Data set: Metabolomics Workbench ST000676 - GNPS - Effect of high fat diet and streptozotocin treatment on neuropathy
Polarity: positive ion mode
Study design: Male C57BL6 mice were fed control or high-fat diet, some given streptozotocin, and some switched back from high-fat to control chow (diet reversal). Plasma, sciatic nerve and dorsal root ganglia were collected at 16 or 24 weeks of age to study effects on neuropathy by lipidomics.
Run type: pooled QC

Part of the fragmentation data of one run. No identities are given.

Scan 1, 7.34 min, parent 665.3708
623.325 100
567.260 73
605.318 31
648.549 15
215.140 11
305.035 6
361.092 6
315.134 6
511.210 6
503.292 5
549.265 5
271.206 5

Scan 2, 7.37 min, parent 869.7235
811.667 100
869.711 15
184.073 13

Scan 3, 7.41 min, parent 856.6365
856.644 100
798.634 42
184.073 12
797.616 2

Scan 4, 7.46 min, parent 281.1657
151.028 100
150.027 78
149.022 55
281.170 18
207.091 17
206.087 7
205.087 5
121.027 5
122.034 4

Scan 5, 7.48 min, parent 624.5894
589.501 100
589.522 84
327.255 45
435.352 40
607.392 29
59.062 28
379.282 23
407.329 22
339.295 19
338.277 16
607.504 15
547.494 14
266.251 12
456.199 11
57.080 9
571.536 9
491.400 8
463.364 8
381.292 7
309.241 7
159.078 6
607.548 6
606.588 6
588.485 6
491.423 5
463.384 5
369.342 5

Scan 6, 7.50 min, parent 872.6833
814.631 100
184.073 12

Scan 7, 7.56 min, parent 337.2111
337.211 100
59.062 100
279.094 20
81.073 12
95.091 9
135.114 8
121.104 8
55.062 5
123.119 5
69.074 4

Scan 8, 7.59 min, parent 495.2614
495.267 100
439.202 28
327.076 19
383.141 18
413.266 3
477.225 3

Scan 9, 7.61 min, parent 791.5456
129.101 100
184.074 79
185.075 38
87.055 26
606.559 19
186.075 15
685.445 13
704.545 6
664.420 6
606.531 6
606.586 6
773.624 4

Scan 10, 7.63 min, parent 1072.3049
1072.308 100
355.071 21
371.102 18
429.089 14
1037.275 13
445.121 13
503.107 6
341.018 6
281.051 5
519.139 3
577.125 2
267.001 2
221.083 1
415.034 1
297.083 1
1021.237 1
223.063 1
799.187 1

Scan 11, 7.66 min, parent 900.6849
900.678 100
184.070 12
813.687 11
842.653 6
840.658 2
842.685 1
322.127 1
842.617 1

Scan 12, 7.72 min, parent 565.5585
565.566 100
310.311 22
282.280 18
327.338 12
281.299 10
309.329 7
299.307 6
547.564 1
281.350 1
310.342 1
282.301 1

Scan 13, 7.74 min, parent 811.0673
751.577 100
627.588 59
750.583 9
626.581 8
184.073 8

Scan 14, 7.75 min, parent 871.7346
813.683 100
871.737 18
184.073 13

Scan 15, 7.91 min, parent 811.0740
792.665 100
630.619 41
264.268 27
612.607 13
751.580 13
627.583 9
184.074 7

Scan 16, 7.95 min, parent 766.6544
766.651 100
264.270 9
184.072 6
236.245 5
586.595 5
102.129 3
581.549 2
749.493 2
604.607 1
264.284 1
184.083 1
725.363 1
707.509 1
707.480 1
665.470 1

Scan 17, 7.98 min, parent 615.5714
580.527 100
615.563 14
314.280 13
315.278 12
578.526 10
341.294 9
579.535 6
598.536 6
342.302 6
313.269 4
340.291 4

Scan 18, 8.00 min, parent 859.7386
801.679 100
859.729 26
184.073 19

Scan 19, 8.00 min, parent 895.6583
617.509 100
895.667 31
301.141 19

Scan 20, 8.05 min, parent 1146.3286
1146.323 100
1111.288 12
355.069 12
371.099 11
429.087 11
445.120 8
503.106 4
341.018 4
281.050 3
519.133 2
266.999 1
221.082 1
889.229 1
577.121 1
297.082 1
415.034 1

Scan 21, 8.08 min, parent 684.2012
684.200 100
429.089 21
341.019 12
355.071 7
221.084 3
281.050 2
400.980 1
207.031 1
489.055 1
295.104 1
266.996 1
147.066 1

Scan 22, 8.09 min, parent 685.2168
430.092 100
429.087 62
342.019 56
341.018 42
356.071 31
355.069 30
221.086 19
147.065 11
401.984 10
207.033 9
222.078 8
268.003 8
281.047 6
446.098 6
296.107 6
208.034 6
295.097 5
650.518 5
282.050 5
683.238 5
317.216 4
281.067 4

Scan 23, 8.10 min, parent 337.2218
59.063 100

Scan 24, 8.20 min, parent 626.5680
591.530 100
626.573 29
327.288 19
339.286 16

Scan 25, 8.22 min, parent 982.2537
982.256 100
371.100 16
355.069 15
445.118 11
429.087 8
341.015 5
281.050 4
519.144 3
266.998 2
297.084 1
223.061 1
207.031 1
503.118 1

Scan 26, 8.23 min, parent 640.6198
640.620 100
605.538 77
622.606 44
340.290 11
341.296 5
265.254 5
339.290 4
623.332 4
318.290 3

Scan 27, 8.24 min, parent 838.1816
778.610 100
654.617 72
779.613 22
655.625 10
838.189 9

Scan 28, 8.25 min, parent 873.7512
815.702 100
873.749 24
184.072 16

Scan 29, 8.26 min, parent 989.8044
989.809 100
815.697 93
184.072 13

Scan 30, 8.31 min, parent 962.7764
962.768 100
904.712 71
282.275 9
788.619 6
184.075 4
904.501 4

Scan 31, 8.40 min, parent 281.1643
151.027 100
150.026 69
149.023 49
281.165 24
207.091 12
206.088 8
205.088 5
121.027 4

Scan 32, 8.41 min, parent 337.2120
59.063 100
337.209 61

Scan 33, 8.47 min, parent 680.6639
663.454 100
680.666 54
607.392 30
551.328 21
495.267 19
383.315 7
59.063 5
575.498 5
439.198 4
381.298 4

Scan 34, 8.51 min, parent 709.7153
709.717 100
88.113 17
604.597 11
622.612 10
664.456 10
608.388 3
236.238 3
264.267 3
552.317 2
59.064 2
692.512 2
649.528 2
622.641 2
608.416 1
495.259 1
692.583 1
607.378 1
586.593 1
496.263 1

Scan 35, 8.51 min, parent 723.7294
370.354 100
369.351 75
663.452 69
688.570 17
495.270 16
607.389 15
723.728 12
319.225 12
320.233 9
551.338 7
147.116 6
664.477 5
161.130 5
302.214 5
608.556 5
706.481 5
243.206 4

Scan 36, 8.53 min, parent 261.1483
98.975 100
160.001 82
141.008 34
99.975 14

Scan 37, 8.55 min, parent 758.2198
758.219 100
281.051 15
503.109 10
429.086 8
341.021 6
415.035 4
355.069 3
184.073 3
221.083 3
147.064 2
267.000 1
207.032 1
326.967 1
295.104 1
324.982 1

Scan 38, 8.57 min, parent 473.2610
473.256 100
59.064 28
413.271 25
415.273 4
301.144 4

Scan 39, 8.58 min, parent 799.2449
184.073 100
599.490 67
59.062 46
392.285 40
391.276 40
175.121 9
149.024 8

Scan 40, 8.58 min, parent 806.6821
184.073 100
746.605 62
623.498 42
507.409 34
789.661 32
743.475 25
563.484 17
415.293 17
789.697 15
746.534 14
509.425 14
721.487 14
493.423 14
771.444 13
519.434 12
102.131 9
512.346 9
495.468 9
747.512 9
725.350 8
721.450 8
533.426 8
617.509 8
415.272 7
589.484 6
746.562 6
535.450 5
